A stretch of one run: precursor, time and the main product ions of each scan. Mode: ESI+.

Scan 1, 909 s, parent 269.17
strong (>30%): 152.9968 251.0265
medium (5-30%): 173.1040 191.0299 200.9745 223.0858 225.1235 227.1370 233.0769 241.0550

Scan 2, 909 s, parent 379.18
strong (>30%): 361.0472
medium (5-30%): 315.1146 333.1693 343.0670 361.9658
weak (<5%): 297.0500 317.1128 319.0549 351.1920 360.2335

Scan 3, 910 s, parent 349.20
strong (>30%): 331.0840
medium (5-30%): 285.2219 289.1387 303.1571 313.0832
weak (<5%): 287.1050 295.1030 305.1734 321.0495 331.9966

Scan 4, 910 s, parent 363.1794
strong (>30%): 345.0609
medium (5-30%): 299.0932 303.1020 317.0047 327.0575 344.2028 346.2223
weak (<5%): 271.0839 319.1119 335.2670

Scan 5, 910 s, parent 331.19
strong (>30%): 313.0962
medium (5-30%): 231.0893 267.2727 271.1415 285.1211 287.0708 295.1382 303.1700 314.0643
weak (<5%): 257.0075

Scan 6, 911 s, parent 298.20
strong (>30%): 252.1364 270.1536 279.9618 281.0794
medium (5-30%): 139.0188 142.0618 238.1616 253.1321 263.0829 298.2035

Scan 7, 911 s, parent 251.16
strong (>30%): 233.0442
medium (5-30%): 191.1043 193.0295 205.0519 209.0343 215.0531 223.0452 234.0092
weak (<5%): 177.0000 187.0464

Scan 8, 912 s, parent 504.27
strong (>30%): 265.0736 379.2617 486.1643 487.1199
medium (5-30%): 196.9904 444.2006 458.2389 459.2264 468.1074 469.0573

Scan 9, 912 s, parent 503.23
strong (>30%): 485.1099
medium (5-30%): 439.0640 441.2309 457.2219 459.1731 467.1575 486.0514
weak (<5%): 411.1746 443.2546 458.1482

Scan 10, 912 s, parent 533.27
strong (>30%): 515.0989
medium (5-30%): 469.2507 497.2180 514.2031 515.9865
weak (<5%): 405.2630 471.0907 487.2005 489.3035 498.2450

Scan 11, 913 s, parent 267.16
strong (>30%): 249.0462
medium (5-30%): 206.9172 211.0923 221.0370 223.0441 225.1646 231.0141 239.0223 250.1532
weak (<5%): 203.0609

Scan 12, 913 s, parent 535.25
strong (>30%): 517.1318
medium (5-30%): 407.2007 472.9254 481.0422 489.0668 491.2041 499.2769 500.1326 516.2574 518.1259

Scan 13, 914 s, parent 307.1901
strong (>30%): 290.1039
medium (5-30%): 151.0226 207.1938 208.1193 249.1658 250.0643 262.0858 272.0948 289.2025 291.0917

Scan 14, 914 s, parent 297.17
strong (>30%): 279.0629
medium (5-30%): 223.1132 237.1693 251.0512 252.1135 253.2461 255.0959 261.1158 269.1299 280.2230

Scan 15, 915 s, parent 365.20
strong (>30%): 347.0381
medium (5-30%): 301.0990 305.2266 319.1208 329.0712 346.2021 348.1543
weak (<5%): 287.1164 311.1728 337.0966

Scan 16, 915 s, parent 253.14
strong (>30%): 235.0318
medium (5-30%): 177.0020 193.0847 197.1574 207.0516 210.9727 217.0296 225.0501 235.9427
weak (<5%): 125.0828

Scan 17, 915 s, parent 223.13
strong (>30%): 177.0518 204.9869
medium (5-30%): 139.0163 149.0233 162.9741 165.0304 181.0655 187.1311 195.2085 205.9903

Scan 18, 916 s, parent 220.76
strong (>30%): 202.0724 203.0061
medium (5-30%): 161.0717 165.0464 175.0713 177.1659 178.0071 179.0867 192.1064 193.0613

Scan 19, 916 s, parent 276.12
strong (>30%): 258.0739
medium (5-30%): 216.1309 220.1227 230.1607 231.0137 232.1027 234.2166 244.0222 248.2342 259.1647

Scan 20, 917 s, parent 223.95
strong (>30%): 164.9439 205.0593 206.0160
medium (5-30%): 124.9614 139.0281 163.0184 164.0907 177.0302 180.9787 194.9985

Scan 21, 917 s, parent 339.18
strong (>30%): 321.0964
medium (5-30%): 275.0995 279.0499 293.1214 295.2677 303.0797 311.2137 322.0009
weak (<5%): 277.1904 283.0706

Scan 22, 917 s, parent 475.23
strong (>30%): 457.1714
medium (5-30%): 411.2268 421.1497 429.0164 430.9572 437.9546 439.0643 456.2149 458.1182
weak (<5%): 347.0392

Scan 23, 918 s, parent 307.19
strong (>30%): 289.0992
medium (5-30%): 150.9946 189.1452 207.1354 233.0623 249.0569 261.2432 263.1464 271.1282 279.1208

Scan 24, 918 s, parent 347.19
strong (>30%): 329.0940
medium (5-30%): 283.0676 287.1359 301.1575 303.1999 311.1596 319.1120
weak (<5%): 273.1562 315.1086 330.0703

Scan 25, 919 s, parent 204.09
strong (>30%): 125.8870 167.9442 185.9753
medium (5-30%): 138.0324 144.0920 162.0785 176.0744
weak (<5%): 148.1909 160.0490 187.1281

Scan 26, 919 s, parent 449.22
strong (>30%): 431.1022
medium (5-30%): 385.0137 387.1393 389.0125 403.0568 413.1638 430.1321 432.0837
weak (<5%): 395.2387 404.3393

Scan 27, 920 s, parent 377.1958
strong (>30%): 359.1018
medium (5-30%): 313.1636 317.1189 331.1056 341.0712 358.3049 360.1202
weak (<5%): 315.1863 333.2018 349.1586

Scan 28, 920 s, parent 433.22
strong (>30%): 415.1201
medium (5-30%): 351.2880 369.1675 372.9522 387.2088 389.1314 397.1573 414.1701 416.1380
weak (<5%): 401.0946

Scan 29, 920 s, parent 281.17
strong (>30%): 263.0414
medium (5-30%): 203.0739 207.0826 217.1367 221.1534 231.0735 235.1054 245.0303 264.0312
weak (<5%): 253.1827

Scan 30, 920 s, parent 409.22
strong (>30%): 391.1089
medium (5-30%): 346.2735 348.9845 355.2036 363.1169 363.9100 373.0667 381.0207 392.0090
weak (<5%): 365.3372

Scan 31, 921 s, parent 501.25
strong (>30%): 483.1107
medium (5-30%): 437.1516 455.2060 457.1278 465.0904 484.0370
weak (<5%): 373.1770 423.0530 439.1578 469.1406

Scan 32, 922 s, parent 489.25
strong (>30%): 471.1112
medium (5-30%): 425.1474 427.2678 429.1406 443.1028 445.1016 453.1081 470.2738 472.1844
weak (<5%): 435.1606

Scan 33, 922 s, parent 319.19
strong (>30%): 301.1355
medium (5-30%): 255.2209 259.0094 273.0261 275.0876 277.0395 283.1530 291.0507
weak (<5%): 263.0558 289.2669

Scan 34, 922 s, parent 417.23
strong (>30%): 399.1293
medium (5-30%): 353.0826 357.1972 363.2665 371.0769 373.0555 381.1649 400.1378
weak (<5%): 315.2603 389.0426

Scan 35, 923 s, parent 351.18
strong (>30%): 333.0504
medium (5-30%): 287.0459 291.1279 305.1245 315.0835 334.0230
weak (<5%): 289.1287 307.2635 323.2690 332.1375

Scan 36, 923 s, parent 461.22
strong (>30%): 443.0950
medium (5-30%): 389.1689 397.0811 401.0385 415.1314 417.3140 425.1777 442.1839 444.1724
weak (<5%): 416.2412

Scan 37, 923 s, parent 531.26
strong (>30%): 513.1926
medium (5-30%): 467.2238 469.2934 484.9322 487.1756 495.0751 514.1653
weak (<5%): 403.2409 496.3097 512.3582

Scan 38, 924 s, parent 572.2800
strong (>30%): 554.1213 555.0984
medium (5-30%): 526.1575 527.2614 528.2401 529.3926 535.4198 536.1897 537.0748 553.2568

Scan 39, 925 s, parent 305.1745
strong (>30%): 151.0418 207.1128 287.0646
medium (5-30%): 188.9894 245.0983 248.8734 259.1106 263.0790 269.1678 277.1303

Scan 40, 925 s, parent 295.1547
strong (>30%): 277.0896
medium (5-30%): 221.1247 231.1063 235.1279 237.1736 249.1686 251.0579 259.0457 267.1291 277.9988

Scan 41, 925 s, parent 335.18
strong (>30%): 317.0662
medium (5-30%): 271.0937 275.0933 281.1119 289.1342 291.0764 299.1327 307.0755
weak (<5%): 239.1510 273.1632

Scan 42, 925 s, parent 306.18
strong (>30%): 288.1257 289.0087
medium (5-30%): 151.0583 207.1119 208.0972 246.0942 260.1809 261.0367 264.1658 287.1051

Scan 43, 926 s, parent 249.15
strong (>30%): 231.0630
medium (5-30%): 175.1160 189.1431 203.0886 205.0858 207.0516 213.0779 221.0812
weak (<5%): 185.1146 193.0715

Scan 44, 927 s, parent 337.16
strong (>30%): 235.1347 319.0448
medium (5-30%): 150.9123 273.0641 277.1381 291.0871 301.1539 305.0359 309.0560 319.9943

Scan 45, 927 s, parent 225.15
strong (>30%): 207.0605
medium (5-30%): 109.0210 147.0229 149.0316 164.9914 178.9995 180.9738 182.9557 189.0737 197.0485

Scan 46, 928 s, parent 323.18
strong (>30%): 263.0286 277.0321 295.1040 305.1087
medium (5-30%): 235.1375 245.0497 259.0561 267.0747 287.0837 291.0240

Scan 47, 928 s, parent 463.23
strong (>30%): 427.0052 445.1247
medium (5-30%): 381.1264 383.2346 399.1119 409.1941 417.1878 419.1884 444.2811 446.0124

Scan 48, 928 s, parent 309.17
strong (>30%): 291.0349
medium (5-30%): 245.0238 249.0890 263.0837 273.1306 281.0912 290.1350
weak (<5%): 237.0260 247.1190 265.0896

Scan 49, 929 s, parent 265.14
strong (>30%): 247.0765
medium (5-30%): 205.0902 207.1574 208.9986 219.1157 223.0915 229.0995 237.1023
weak (<5%): 220.9848 250.0891

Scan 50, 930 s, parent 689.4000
strong (>30%): 653.1921 670.8083 671.3141 672.2462
medium (5-30%): 539.2218 599.4205 627.1655 644.2811 645.3589 651.2365

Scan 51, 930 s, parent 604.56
strong (>30%): 568.1397 586.1483 587.1184
medium (5-30%): 448.9541 469.5557 551.2191 560.2791 561.3159 569.1752 585.5838

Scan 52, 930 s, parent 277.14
strong (>30%): 259.0542
medium (5-30%): 198.9886 201.0410 203.0710 213.0921 217.0165 231.0322 235.1130 241.2404 249.0095

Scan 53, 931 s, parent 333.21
strong (>30%): 315.0872
medium (5-30%): 269.1363 273.1817 287.0775 297.0841 305.1434
weak (<5%): 255.1377 271.2841 289.0508 291.0814

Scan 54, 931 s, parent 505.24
strong (>30%): 487.1307
medium (5-30%): 441.1117 445.2762 459.0177 461.2294 469.1765 488.1525
weak (<5%): 423.1782 443.1113 451.1563

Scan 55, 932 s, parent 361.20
strong (>30%): 343.0798
medium (5-30%): 301.0995 315.0832 316.9641 325.1227 344.0363
weak (<5%): 287.2520 297.0811 299.1591 332.9845

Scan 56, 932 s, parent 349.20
strong (>30%): 331.1108
medium (5-30%): 285.0959 289.0731 303.0356 313.0807 332.1692
weak (<5%): 287.1002 305.0954 321.1789 330.2484

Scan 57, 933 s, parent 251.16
strong (>30%): 233.0585
medium (5-30%): 163.0572 191.1837 205.0330 207.1603 209.0857 215.0103 223.1470
weak (<5%): 187.1653 189.1999

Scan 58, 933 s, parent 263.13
strong (>30%): 245.1174
medium (5-30%): 203.0828 217.0627 221.1764 227.0758 235.2176
weak (<5%): 189.0492 199.2214 205.0954 207.1067

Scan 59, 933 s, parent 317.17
strong (>30%): 299.0651
medium (5-30%): 243.2221 257.1982 271.1064 273.1093 281.1104 289.1304
weak (<5%): 253.0356 275.1881 285.0926

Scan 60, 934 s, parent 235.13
strong (>30%): 177.0398 217.0449
medium (5-30%): 161.0955 175.1190 179.0347 189.1129 191.2314 193.0584 199.1261 207.1238

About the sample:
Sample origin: Spheciospongia vesparium
MS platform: 7T LTQ FT Ultra, Thermo Fisher Scientific
Method: reverse phase LC, positive ESI, FT-ICR
Material: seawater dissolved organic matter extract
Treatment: inhalant reef water
Setting: near-shore hard bottom reef
Data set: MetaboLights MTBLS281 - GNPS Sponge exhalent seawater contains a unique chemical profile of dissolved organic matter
